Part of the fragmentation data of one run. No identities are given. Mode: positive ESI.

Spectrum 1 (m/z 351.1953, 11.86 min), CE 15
• 104.077[18]
• 112.073[23]
• 140.072[17]
• 157.199[19]
• 168.103[80]
• 180.121[21]
• 205.043[18]
• 213.999[18]
• 221.851[24]
• 235.024[17]
• 242.069[22]
• 250.751[16]
• 257.228[20]
• 277.880[23]
• 286.851[20]
• 306.137[100]
• 307.139[30]
• 312.082[20]
• 341.670[18]
• 344.670[17]
• 345.978[33]
• 351.193[87]

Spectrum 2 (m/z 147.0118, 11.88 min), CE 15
• 55.929[45]
• 69.899[53]
• 78.977[55]
• 86.121[100]
• 99.066[27]
• 107.131[31]
• 111.845[29]
• 134.020[41]

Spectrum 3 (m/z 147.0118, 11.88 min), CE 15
• 105.682[75]
• 114.502[38]
• 121.118[100]

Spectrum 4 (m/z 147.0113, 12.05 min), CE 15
• 56.953[36]
• 67.077[47]
• 86.081[30]
• 103.006[47]
• 104.864[51]
• 108.984[28]
• 109.148[43]
• 114.026[38]
• 124.002[45]
• 127.910[100]
• 136.841[41]
• 140.106[28]

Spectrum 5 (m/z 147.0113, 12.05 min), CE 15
• 80.579[100]
• 107.517[81]

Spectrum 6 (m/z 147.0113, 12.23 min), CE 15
• 56.066[33]
• 110.890[31]
• 113.081[31]
• 129.046[23]
• 139.913[51]
• 141.882[100]
• 144.905[25]

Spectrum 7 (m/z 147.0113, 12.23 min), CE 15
• 76.471[43]
• 106.503[100]
• 106.959[46]
• 128.012[54]

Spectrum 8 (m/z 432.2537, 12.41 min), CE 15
• 101.075[17]
• 110.062[13]
• 119.148[17]
• 122.061[15]
• 149.171[17]
• 165.092[35]
• 177.893[27]
• 193.133[15]
• 207.092[15]
• 222.149[63]
• 242.086[31]
• 303.709[16]
• 303.716[21]
• 316.102[22]
• 387.195[100]
• 388.178[67]
• 388.199[30]
• 389.173[39]
• 389.181[27]
• 396.777[17]
• 428.800[23]
• 432.251[83]

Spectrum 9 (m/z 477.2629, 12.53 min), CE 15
• 134.098[9]
• 138.092[17]
• 145.103[10]
• 163.113[7]
• 164.084[15]
• 164.115[8]
• 219.920[10]
• 222.109[8]
• 227.941[7]
• 269.086[10]
• 280.158[9]
• 294.170[23]
• 302.058[7]
• 357.140[10]
• 412.422[9]
• 415.197[9]
• 418.189[7]
• 419.190[10]
• 432.209[77]
• 433.212[15]
• 434.203[7]
• 477.262[100]

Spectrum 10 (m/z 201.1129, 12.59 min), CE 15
• 68.071[40]
• 101.083[76]
• 108.019[49]
• 110.932[51]
• 135.146[90]
• 172.004[41]
• 175.893[59]
• 180.154[41]
• 183.111[100]

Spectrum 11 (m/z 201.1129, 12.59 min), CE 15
• 63.101[97]
• 85.802[52]
• 100.695[59]
• 116.903[62]
• 172.274[83]
• 185.100[51]
• 187.301[100]

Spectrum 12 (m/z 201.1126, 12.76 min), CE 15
• 53.035[65]
• 55.049[49]
• 60.068[80]
• 73.925[27]
• 76.064[100]
• 114.062[62]
• 132.871[44]
• 140.818[25]
• 162.951[69]
• 163.899[31]
• 172.205[27]
• 179.827[31]
• 184.854[49]
• 187.224[56]

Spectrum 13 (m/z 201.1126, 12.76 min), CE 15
• 75.802[100]
• 143.120[61]

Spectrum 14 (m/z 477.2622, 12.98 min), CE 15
• 108.103[4]
• 121.103[5]
• 123.102[4]
• 135.119[8]
• 138.090[4]
• 150.091[12]
• 163.113[9]
• 166.084[7]
• 219.097[4]
• 266.177[16]
• 276.158[5]
• 294.171[14]
• 295.173[9]
• 325.085[5]
• 371.296[4]
• 386.207[7]
• 418.182[6]
• 432.204[32]
• 433.206[9]
• 434.205[13]
• 466.696[6]
• 477.265[100]

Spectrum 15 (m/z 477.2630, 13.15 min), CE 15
• 152.109[4]
• 170.845[3]
• 173.099[3]
• 209.119[4]
• 224.129[4]
• 266.180[11]
• 293.190[5]
• 294.172[15]
• 294.888[3]
• 295.169[3]
• 296.282[3]
• 312.179[5]
• 325.104[4]
• 339.246[4]
• 340.023[4]
• 346.863[3]
• 372.224[4]
• 414.192[7]
• 432.206[36]
• 433.212[11]
• 466.111[4]
• 477.263[100]

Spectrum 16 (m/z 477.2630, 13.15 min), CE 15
• 115.154[6]
• 121.106[6]
• 131.086[7]
• 135.081[7]
• 145.100[6]
• 163.043[7]
• 163.110[6]
• 163.115[9]
• 190.123[6]
• 190.129[9]
• 192.138[6]
• 230.008[6]
• 276.159[10]
• 294.170[34]
• 338.244[6]
• 369.984[11]
• 386.191[9]
• 418.200[8]
• 432.205[91]
• 433.201[10]
• 440.393[11]
• 477.265[100]

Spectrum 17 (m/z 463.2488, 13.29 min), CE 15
• 83.937[10]
• 106.065[8]
• 120.067[9]
• 159.081[9]
• 167.107[7]
• 178.121[8]
• 193.077[8]
• 196.847[8]
• 198.951[8]
• 217.201[18]
• 273.980[8]
• 280.151[9]
• 280.157[15]
• 297.852[10]
• 306.883[9]
• 389.027[10]
• 391.086[9]
• 400.189[9]
• 418.188[65]
• 418.195[19]
• 419.191[15]
• 463.246[100]

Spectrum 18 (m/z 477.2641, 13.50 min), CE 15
• 98.061[4]
• 121.099[3]
• 145.103[3]
• 163.110[8]
• 166.087[3]
• 180.103[6]
• 191.105[4]
• 227.107[4]
• 266.174[5]
• 277.165[4]
• 294.170[30]
• 295.176[6]
• 312.185[5]
• 319.298[3]
• 381.990[3]
• 405.872[4]
• 414.195[8]
• 432.204[52]
• 433.208[7]
• 434.939[3]
• 448.536[3]
• 477.263[100]

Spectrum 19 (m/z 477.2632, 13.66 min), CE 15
• 69.082[2]
• 96.059[4]
• 112.075[3]
• 145.104[2]
• 162.043[2]
• 163.111[2]
• 164.116[3]
• 191.105[3]
• 206.156[2]
• 266.175[6]
• 276.158[4]
• 277.162[2]
• 294.168[12]
• 296.182[2]
• 386.204[4]
• 401.775[2]
• 414.191[2]
• 414.200[2]
• 432.204[37]
• 433.206[13]
• 434.208[3]
• 477.264[100]

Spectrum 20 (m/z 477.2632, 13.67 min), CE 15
• 107.088[2]
• 111.007[4]
• 135.082[2]
• 153.115[3]
• 163.112[8]
• 191.106[4]
• 253.094[2]
• 265.193[2]
• 266.177[8]
• 276.159[4]
• 277.163[2]
• 294.171[14]
• 295.178[5]
• 312.184[2]
• 383.318[2]
• 396.185[2]
• 414.191[6]
• 432.203[38]
• 433.208[11]
• 434.194[4]
• 434.212[3]
• 477.264[100]

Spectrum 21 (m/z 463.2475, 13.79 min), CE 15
• 77.040[4]
• 126.058[5]
• 131.085[5]
• 149.098[18]
• 155.959[9]
• 177.095[13]
• 178.122[8]
• 261.133[5]
• 280.154[39]
• 290.337[6]
• 400.180[9]
• 414.071[6]
• 418.188[66]
• 419.187[15]
• 419.196[7]
• 420.193[8]
• 420.752[5]
• 422.182[5]
• 445.241[8]
• 460.103[13]
• 463.247[100]
• 463.254[49]

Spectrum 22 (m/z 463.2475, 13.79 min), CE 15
• 131.092[3]
• 149.099[4]
• 177.092[7]
• 178.096[3]
• 178.123[3]
• 194.119[4]
• 195.099[3]
• 195.105[3]
• 205.086[5]
• 224.129[7]
• 225.132[4]
• 252.124[3]
• 252.159[4]
• 280.155[18]
• 299.171[4]
• 372.184[4]
• 400.177[5]
• 418.190[54]
• 419.190[7]
• 436.854[3]
• 444.248[3]
• 463.247[100]

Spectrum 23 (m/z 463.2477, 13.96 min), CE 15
• 95.016[4]
• 107.086[3]
• 131.085[3]
• 149.100[9]
• 194.117[5]
• 224.131[6]
• 229.118[4]
• 247.223[3]
• 252.162[4]
• 280.160[15]
• 298.164[3]
• 325.212[3]
• 348.735[4]
• 372.185[3]
• 400.176[5]
• 400.184[5]
• 418.190[66]
• 419.190[10]
• 420.181[5]
• 426.671[4]
• 434.209[3]
• 463.248[100]

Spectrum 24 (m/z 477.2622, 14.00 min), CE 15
• 107.086[2]
• 121.101[3]
• 135.118[2]
• 145.101[2]
• 163.112[5]
• 168.064[2]
• 191.108[5]
• 219.101[2]
• 266.178[5]
• 276.158[4]
• 294.171[15]
• 295.175[5]
• 312.180[4]
• 339.229[2]
• 372.145[2]
• 386.201[3]
• 414.197[7]
• 415.193[2]
• 432.206[63]
• 433.208[16]
• 434.208[2]
• 477.263[100]

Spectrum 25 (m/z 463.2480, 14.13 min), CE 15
• 105.071[6]
• 110.062[4]
• 132.084[5]
• 135.082[5]
• 149.099[4]
• 150.105[5]
• 151.108[5]
• 194.117[5]
• 195.102[5]
• 246.942[5]
• 252.124[5]
• 280.151[7]
• 298.155[6]
• 343.228[8]
• 400.180[20]
• 401.179[6]
• 418.190[83]
• 419.178[5]
• 419.194[25]
• 419.201[8]
• 420.193[7]
• 463.247[100]

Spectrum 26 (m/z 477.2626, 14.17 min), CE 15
• 135.117[4]
• 138.093[3]
• 145.103[2]
• 153.115[3]
• 163.111[5]
• 191.107[5]
• 192.112[4]
• 208.135[3]
• 248.167[2]
• 276.155[2]
• 276.162[3]
• 294.170[17]
• 295.175[4]
• 386.201[5]
• 414.189[2]
• 414.197[7]
• 415.194[3]
• 432.205[52]
• 433.208[13]
• 434.204[3]
• 434.214[5]
• 477.263[100]

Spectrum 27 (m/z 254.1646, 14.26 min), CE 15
• 50.921[39]
• 78.983[40]
• 81.072[29]
• 87.115[28]
• 93.972[30]
• 100.988[31]
• 108.010[35]
• 110.060[35]
• 112.887[27]
• 124.149[63]
• 146.986[23]
• 152.098[40]
• 155.072[32]
• 174.912[29]
• 178.947[24]
• 195.020[71]
• 202.040[27]
• 222.118[100]
• 226.110[36]
• 239.863[68]
• 240.120[35]
• 246.975[35]

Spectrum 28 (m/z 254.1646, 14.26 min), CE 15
• 58.066[49]
• 111.082[30]
• 112.076[58]
• 140.068[42]
• 165.062[100]
• 166.086[38]
• 169.104[48]
• 185.030[30]
• 194.117[44]
• 194.135[56]
• 209.080[42]
• 240.124[62]

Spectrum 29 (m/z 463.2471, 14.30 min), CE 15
• 91.056[5]
• 93.070[3]
• 100.028[4]
• 112.076[3]
• 149.096[5]
• 159.082[3]
• 162.022[4]
• 177.090[2]
• 178.124[2]
• 205.088[3]
• 222.114[5]
• 224.126[6]
• 252.159[5]
• 280.154[6]
• 280.161[5]
• 400.174[11]
• 418.189[43]
• 419.189[12]
• 420.192[6]
• 421.204[2]
• 459.478[2]
• 463.248[100]

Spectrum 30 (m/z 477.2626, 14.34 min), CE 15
• 135.116[2]
• 145.101[2]
• 153.116[3]
• 163.111[3]
• 191.108[6]
• 219.103[2]
• 248.165[2]
• 266.173[2]
• 266.178[2]
• 276.160[4]
• 294.170[16]
• 295.173[2]
• 312.178[1]
• 386.199[4]
• 414.194[8]
• 415.194[2]
• 432.205[50]
• 433.200[3]
• 433.210[10]
• 434.205[3]
• 434.216[2]
• 477.263[100]

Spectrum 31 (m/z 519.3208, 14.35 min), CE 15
• 126.089[12]
• 132.981[8]
• 181.108[9]
• 184.844[10]
• 196.132[9]
• 224.128[11]
• 234.115[9]
• 265.182[16]
• 291.166[11]
• 336.226[15]
• 336.233[9]
• 352.877[10]
• 372.146[19]
• 381.287[10]
• 418.699[23]
• 435.898[11]
• 470.355[10]
• 473.225[15]
• 483.143[10]
• 483.945[12]
• 486.853[9]
• 519.323[100]

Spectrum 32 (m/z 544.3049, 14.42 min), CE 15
• 112.077[10]
• 147.117[7]
• 150.161[7]
• 168.854[7]
• 226.018[6]
• 248.301[8]
• 306.795[7]
• 315.142[10]
• 361.409[6]
• 473.178[7]
• 478.183[6]
• 478.772[7]
• 486.795[6]
• 488.209[6]
• 496.368[10]
• 499.239[9]
• 499.248[19]
• 500.252[25]
• 521.501[6]
• 523.169[6]
• 530.785[6]
• 544.307[100]

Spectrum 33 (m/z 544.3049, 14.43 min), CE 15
• 84.046[6]
• 112.075[11]
• 152.106[7]
• 168.101[10]
• 180.102[6]
• 196.213[6]
• 215.072[9]
• 253.949[6]
• 270.335[8]
• 297.039[8]
• 316.373[6]
• 361.935[6]
• 382.132[6]
• 403.357[6]
• 477.663[7]
• 498.306[6]
• 499.251[47]
• 500.213[17]
• 500.248[9]
• 526.879[6]
• 539.161[7]
• 544.302[100]

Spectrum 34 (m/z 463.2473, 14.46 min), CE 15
• 69.909[7]
• 79.051[8]
• 108.083[7]
• 150.058[7]
• 150.129[8]
• 161.091[6]
• 179.131[11]
• 196.787[7]
• 222.120[7]
• 248.212[14]
• 252.159[6]
• 268.901[8]
• 280.152[11]
• 280.160[10]
• 308.120[13]
• 315.857[6]
• 325.212[6]
• 335.381[7]
• 400.179[15]
• 418.191[39]
• 419.202[8]
• 463.247[100]

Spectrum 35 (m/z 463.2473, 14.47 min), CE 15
• 112.061[13]
• 126.094[7]
• 156.004[10]
• 161.047[9]
• 176.106[7]
• 177.088[7]
• 194.124[19]
• 194.154[14]
• 235.825[7]
• 270.044[7]
• 278.157[12]
• 280.154[18]
• 280.161[7]
• 298.162[7]
• 298.177[19]
• 328.856[9]
• 332.158[9]
• 418.192[100]
• 419.193[7]
• 452.314[8]
• 452.723[8]
• 463.249[91]

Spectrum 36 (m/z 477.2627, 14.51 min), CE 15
• 107.086[2]
• 121.067[2]
• 145.101[2]
• 152.109[2]
• 162.128[2]
• 163.113[7]
• 190.123[2]
• 191.107[7]
• 219.101[2]
• 248.169[3]
• 266.177[3]
• 276.159[5]
• 294.168[8]
• 294.175[10]
• 295.173[2]
• 386.203[4]
• 414.197[8]
• 432.206[47]
• 433.203[5]
• 433.212[10]
• 434.210[3]
• 477.264[100]

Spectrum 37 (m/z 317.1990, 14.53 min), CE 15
• 56.026[60]
• 73.999[42]
• 77.970[65]
• 78.948[44]
• 92.969[40]
• 105.995[77]
• 127.094[44]
• 155.826[42]
• 159.089[94]
• 181.156[40]
• 213.111[71]
• 218.272[44]
• 238.265[40]
• 242.202[75]
• 259.920[100]
• 260.131[44]
• 272.141[90]
• 300.064[65]
• 303.294[58]
• 306.214[40]
• 309.738[48]
• 312.181[54]

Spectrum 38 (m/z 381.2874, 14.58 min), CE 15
• 56.021[9]
• 93.069[8]
• 122.099[6]
• 127.098[14]
• 136.037[9]
• 148.077[8]
• 150.054[13]
• 178.087[20]
• 179.092[10]
• 217.134[9]
• 225.157[13]
• 234.114[26]
• 235.137[8]
• 236.124[8]
• 255.774[6]
• 268.063[7]
• 291.174[27]
• 300.139[18]
• 308.201[11]
• 327.036[11]
• 361.223[9]
• 381.291[100]

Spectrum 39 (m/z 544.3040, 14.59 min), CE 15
• 112.077[6]
• 151.097[3]
• 202.161[5]
• 213.150[4]
• 220.139[4]
• 236.071[4]
• 268.190[4]
• 316.183[3]
• 334.221[3]
• 361.793[3]
• 379.227[5]
• 399.721[5]
• 424.171[3]
• 454.253[3]
• 481.239[5]
• 486.343[3]
• 499.250[55]
• 500.249[29]
• 500.270[6]
• 501.223[5]
• 528.274[3]
• 544.307[100]

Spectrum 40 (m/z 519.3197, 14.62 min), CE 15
• 98.932[8]
• 122.098[8]
• 132.078[6]
• 133.061[7]
• 136.901[7]
• 206.119[6]
• 234.110[9]
• 252.128[6]
• 264.187[10]
• 291.175[13]
• 295.774[6]
• 302.993[19]
• 336.229[11]
• 369.332[8]
• 372.149[10]
• 374.136[8]
• 462.736[12]
• 467.744[7]
• 472.815[9]
• 474.269[17]
• 488.574[9]
• 519.323[100]

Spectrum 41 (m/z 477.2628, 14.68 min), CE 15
• 93.071[2]
• 121.101[3]
• 153.112[1]
• 162.127[1]
• 164.113[1]
• 168.068[2]
• 173.099[2]
• 191.107[5]
• 266.173[3]
• 276.160[5]
• 294.170[17]
• 296.173[1]
• 312.179[1]
• 386.194[2]
• 386.204[2]
• 387.142[2]
• 396.182[2]
• 414.197[8]
• 415.199[1]
• 432.206[42]
• 433.207[11]
• 477.264[100]

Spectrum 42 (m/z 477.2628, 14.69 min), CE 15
• 107.087[2]
• 121.103[2]
• 145.103[4]
• 153.118[6]
• 163.112[3]
• 191.106[4]
• 213.057[2]
• 219.103[5]
• 220.136[2]
• 232.166[2]
• 266.175[3]
• 276.161[7]
• 294.171[30]
• 295.177[2]
• 378.366[2]
• 386.200[5]
• 414.196[4]
• 432.205[64]
• 433.203[5]
• 433.211[8]
• 434.208[3]
• 477.264[100]

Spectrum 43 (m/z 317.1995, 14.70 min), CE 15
• 77.899[54]
• 108.032[26]
• 142.038[28]
• 154.124[71]
• 159.104[33]
• 162.126[28]
• 167.097[32]
• 175.112[39]
• 175.204[26]
• 182.060[68]
• 203.107[39]
• 204.078[72]
• 212.129[31]
• 227.085[94]
• 227.736[58]
• 256.970[35]
• 272.136[100]
• 272.247[47]
• 280.846[27]
• 285.229[32]
• 286.160[28]
• 307.269[31]

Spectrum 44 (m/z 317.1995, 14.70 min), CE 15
• 78.986[39]
• 86.098[20]
• 107.980[19]
• 121.101[20]
• 124.076[21]
• 189.125[18]
• 189.799[21]
• 201.131[21]
• 202.248[26]
• 204.107[52]
• 211.182[38]
• 217.127[47]
• 223.094[20]
• 224.129[24]
• 226.153[25]
• 228.176[26]
• 263.142[31]
• 272.145[100]
• 287.174[28]
• 292.193[26]
• 295.171[25]
• 310.361[24]

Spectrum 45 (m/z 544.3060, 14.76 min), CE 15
• 112.079[19]
• 121.098[5]
• 171.118[4]
• 203.141[5]
• 206.156[6]
• 230.153[6]
• 236.124[5]
• 238.146[5]
• 270.193[5]
• 294.186[5]
• 305.181[5]
• 338.952[5]
• 353.157[5]
• 361.213[11]
• 374.318[7]
• 427.051[4]
• 457.198[10]
• 458.214[4]
• 499.249[56]
• 499.688[4]
• 500.255[13]
• 544.307[100]

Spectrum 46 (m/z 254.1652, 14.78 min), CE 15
• 67.951[33]
• 90.948[27]
• 96.910[34]
• 107.074[61]
• 117.927[33]
• 122.909[28]
• 143.059[39]
• 147.013[41]
• 149.094[95]
• 163.974[31]
• 168.100[32]
• 168.105[29]
• 182.095[59]
• 189.062[33]
• 194.115[40]
• 197.956[40]
• 197.995[28]
• 210.113[28]
• 225.765[58]
• 228.843[34]
• 240.121[100]
• 250.231[33]

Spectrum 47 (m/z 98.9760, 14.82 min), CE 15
• 53.899[37]
• 76.063[100]
• 92.058[48]
• 94.994[68]

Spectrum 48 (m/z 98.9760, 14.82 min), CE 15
• 52.035[96]
• 62.796[100]
• 75.491[74]

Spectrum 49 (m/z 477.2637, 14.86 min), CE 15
• 110.098[6]
• 145.102[6]
• 146.104[9]
• 163.111[11]
• 163.116[5]
• 191.109[9]
• 224.132[7]
• 230.159[7]
• 248.126[12]
• 266.176[6]
• 276.163[6]
• 294.170[43]
• 356.216[5]
• 357.680[5]
• 386.201[7]
• 414.190[16]
• 415.192[8]
• 432.203[83]
• 432.210[41]
• 433.209[18]
• 438.817[6]
• 477.261[100]

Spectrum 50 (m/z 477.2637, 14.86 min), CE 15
• 121.104[4]
• 147.079[4]
• 173.100[3]
• 248.164[4]
• 266.175[4]
• 266.183[4]
• 273.098[3]
• 276.169[7]
• 277.160[7]
• 294.171[36]
• 295.173[6]
• 330.031[4]
• 353.815[4]
• 386.204[11]
• 414.195[13]
• 415.196[5]
• 432.207[67]
• 433.208[28]
• 434.199[4]
• 434.207[6]
• 447.223[4]
• 477.262[100]

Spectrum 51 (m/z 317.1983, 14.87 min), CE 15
• 68.928[28]
• 91.055[39]
• 114.054[39]
• 116.063[33]
• 143.087[38]
• 152.109[24]
• 153.135[32]
• 156.163[25]
• 162.089[32]
• 168.118[29]
• 172.119[29]
• 175.113[45]
• 190.088[55]
• 203.126[25]
• 203.837[32]
• 212.130[41]
• 213.087[55]
• 272.136[53]
• 272.142[100]
• 278.172[29]
• 295.170[52]
• 295.177[78]

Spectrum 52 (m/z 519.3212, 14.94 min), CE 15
• 68.960[11]
• 74.106[8]
• 166.088[8]
• 178.087[12]
• 191.197[9]
• 191.964[7]
• 234.111[7]
• 291.172[10]
• 336.228[19]
• 337.234[9]
• 344.368[8]
• 349.992[13]
• 372.155[7]
• 381.287[8]
• 417.129[7]
• 418.221[9]
• 421.428[7]
• 440.921[8]
• 475.268[9]
• 500.846[9]
• 504.814[7]
• 519.321[100]

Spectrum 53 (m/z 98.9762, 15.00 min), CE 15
• 54.979[76]
• 59.966[46]
• 61.073[64]
• 83.869[100]

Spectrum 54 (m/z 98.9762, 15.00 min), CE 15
• 81.654[90]
• 97.153[100]

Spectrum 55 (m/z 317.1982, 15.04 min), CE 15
• 77.041[33]
• 94.078[19]
• 103.125[22]
• 121.110[45]
• 153.113[19]
• 167.093[24]
• 173.924[17]
• 176.108[30]
• 193.148[20]
• 194.117[26]
• 203.120[34]
• 203.125[100]
• 212.125[26]
• 226.157[23]
• 256.780[21]
• 267.879[32]
• 270.142[46]
• 272.140[83]
• 275.731[47]
• 292.198[22]
• 293.149[18]
• 295.169[30]

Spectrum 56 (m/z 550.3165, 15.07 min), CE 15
• 86.096[8]
• 97.099[6]
• 109.101[16]
• 137.098[12]
• 141.965[6]
• 151.022[7]
• 164.986[7]
• 165.090[10]
• 312.892[9]
• 388.855[9]
• 440.051[11]
• 451.724[6]
• 454.283[6]
• 467.921[6]
• 480.801[7]
• 485.470[6]
• 488.046[6]
• 506.227[13]
• 507.228[10]
• 508.220[7]
• 533.317[10]
• 550.318[100]

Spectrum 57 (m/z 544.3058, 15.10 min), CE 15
• 110.062[6]
• 112.074[9]
• 113.077[4]
• 150.131[3]
• 157.135[5]
• 176.142[5]
• 229.766[4]
• 315.212[4]
• 361.217[10]
• 396.429[3]
• 418.894[4]
• 424.287[4]
• 427.831[5]
• 465.549[6]
• 498.232[4]
• 499.241[14]
• 499.252[33]
• 500.253[15]
• 501.247[3]
• 508.952[3]
• 516.847[5]
• 544.305[100]

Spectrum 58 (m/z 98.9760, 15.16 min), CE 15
• 50.576[91]
• 51.608[43]
• 52.020[60]
• 56.936[43]
• 59.703[77]
• 61.765[40]
• 62.460[77]
• 64.465[65]
• 67.251[43]
• 74.146[60]
• 74.757[59]
• 76.137[57]
• 76.816[70]
• 77.069[66]
• 77.644[100]
• 79.828[74]
• 92.298[54]

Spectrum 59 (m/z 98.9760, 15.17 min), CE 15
• 80.754[100]

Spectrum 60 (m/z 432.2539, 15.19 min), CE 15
• 62.924[4]
• 103.125[9]
• 109.041[10]
• 137.070[34]
• 144.839[5]
• 148.114[5]
• 165.091[18]
• 182.131[12]
• 204.140[7]
• 222.148[7]
• 222.154[8]
• 222.171[8]
• 249.158[14]
• 333.743[6]
• 369.182[4]
• 386.166[5]
• 387.188[5]
• 387.197[7]
• 388.173[8]
• 388.182[6]
• 428.900[5]
• 432.253[100]

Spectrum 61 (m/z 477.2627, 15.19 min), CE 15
• 122.070[5]
• 139.097[6]
• 148.111[7]
• 160.115[6]
• 163.113[34]
• 171.890[6]
• 176.110[6]
• 191.110[6]
• 194.123[7]
• 251.074[6]
• 266.173[8]
• 269.088[7]
• 276.093[7]
• 372.148[7]
• 401.933[7]
• 405.133[6]
• 415.193[10]
• 417.309[9]
• 432.206[52]
• 433.202[7]
• 433.215[7]
• 477.262[100]

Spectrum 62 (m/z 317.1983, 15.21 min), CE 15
• 78.986[58]
• 112.076[31]
• 119.086[39]
• 142.059[30]
• 152.072[30]
• 170.001[40]
• 183.108[38]
• 203.122[100]
• 203.135[79]
• 212.128[83]
• 212.138[51]
• 216.136[33]
• 235.138[54]
• 244.132[56]
• 262.141[38]
• 263.141[43]
• 264.089[58]
• 272.138[39]
• 272.147[51]
• 295.174[81]
• 308.667[33]
• 310.249[30]

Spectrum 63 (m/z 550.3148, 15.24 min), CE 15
• 72.055[3]
• 109.101[9]
• 119.089[4]
• 126.091[4]
• 137.098[5]
• 165.092[5]
• 170.078[3]
• 214.150[4]
• 254.175[4]
• 266.182[5]
• 325.701[4]
• 367.225[4]
• 400.281[6]
• 467.879[6]
• 500.240[4]
• 506.222[9]
• 506.260[7]
• 506.317[8]
• 508.151[5]
• 511.252[6]
• 548.707[4]
• 550.319[100]

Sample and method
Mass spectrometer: Waters SYNAPT G2-S
